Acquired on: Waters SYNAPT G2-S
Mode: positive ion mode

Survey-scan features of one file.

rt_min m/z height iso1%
1.25 399.105 5.4e2 -
1.25 355.080 4.9e2 -
1.28 355.173 5.3e2 -
1.30 187.123 1.1e3 -
1.30 367.079 6.2e2 -
1.30 381.129 5.0e2 -
1.32 243.065 9.7e2 -
1.32 120.055 9.0e2 -
1.33 320.129 6.9e2 -
1.33 113.071 6.5e2 -
1.33 252.088 4.8e2 -
1.35 251.149 1.2e3 -
1.35 194.118 1.2e3 -
1.35 304.060 6.9e2 -
1.38 267.078 1.9e3 -
1.38 309.109 1.5e3 -
1.38 195.149 1.5e3 -
1.38 283.052 1.4e3 -
1.38 114.091 1.1e3 -
1.38 341.061 8.7e2 -
1.38 172.133 7.9e2 -
1.38 339.084 7.6e2 -
1.38 327.176 7.4e2 -
1.38 223.091 7.3e2 -
1.38 527.007 7.3e2 -
1.38 261.125 6.1e2 -
1.38 281.099 5.2e2 -
1.38 365.103 4.8e2 -
1.40 246.133 2.7e3 -
1.40 194.128 2.3e3 -
1.40 242.102 1.5e3 -
1.40 427.171 1.5e3 -
1.40 226.069 1.4e3 -
1.40 112.087 1.3e3 -
1.40 300.084 1.3e3 -
1.40 270.094 1.3e3 -
1.40 155.118 8.2e2 -
1.40 268.144 7.9e2 -
1.40 343.152 7.9e2 -
1.40 389.157 7.2e2 -
1.40 366.058 6.6e2 -
1.40 284.150 6.3e2 -
1.40 311.166 6.0e2 -
1.40 373.183 6.0e2 -
1.40 221.091 6.0e2 -
1.40 155.011 5.7e2 -
1.40 372.078 5.7e2 -
1.40 511.035 5.1e2 -
1.40 285.975 5.0e2 -
1.40 324.006 4.8e2 -
1.41 121.064 2.8e3 -
1.41 170.092 2.2e3 -
1.41 139.037 1.4e3 -
1.41 133.076 1.4e3 -
1.41 136.087 1.3e3 -
1.41 403.135 1.2e3 -
1.41 301.949 1.1e3 -
1.41 164.071 9.9e2 -
1.41 179.081 9.7e2 -
1.41 152.082 8.5e2 -
1.41 294.139 6.3e2 -
1.41 150.066 6.1e2 -
1.41 350.084 5.2e2 -
1.43 374.120 2.3e3 -
1.43 335.100 2.1e3 31
1.43 355.099 1.7e3 -
1.43 228.123 1.1e3 -
1.43 227.102 9.6e2 -
1.43 358.146 9.5e2 -
1.43 331.078 9.2e2 -
1.43 134.071 8.6e2 -
1.43 315.104 8.5e2 -
1.43 153.102 7.9e2 -
1.43 211.144 6.7e2 -
1.45 248.103 2.7e3 25
1.45 253.120 2.1e3 -
1.45 409.182 2.0e3 -
1.45 413.120 1.8e3 -
1.45 455.073 1.7e3 -
1.45 308.147 1.7e3 -
1.45 280.095 1.6e3 -
1.45 371.073 1.6e3 -
1.45 193.097 1.5e3 -
1.45 200.106 1.4e3 -
1.45 301.125 1.3e3 -
1.45 325.088 1.3e3 -
1.45 216.063 1.1e3 -
1.45 297.167 1.1e3 -
1.45 370.959 9.5e2 -
1.45 286.051 8.9e2 -
1.45 317.099 8.6e2 -
1.45 178.123 8.6e2 -
1.45 281.149 8.5e2 -
1.45 269.993 8.0e2 -
1.45 310.148 7.7e2 -
1.45 290.137 7.1e2 -
1.45 273.093 6.9e2 -
1.45 284.091 6.9e2 -
1.45 234.084 6.7e2 -
1.45 359.126 6.4e2 -
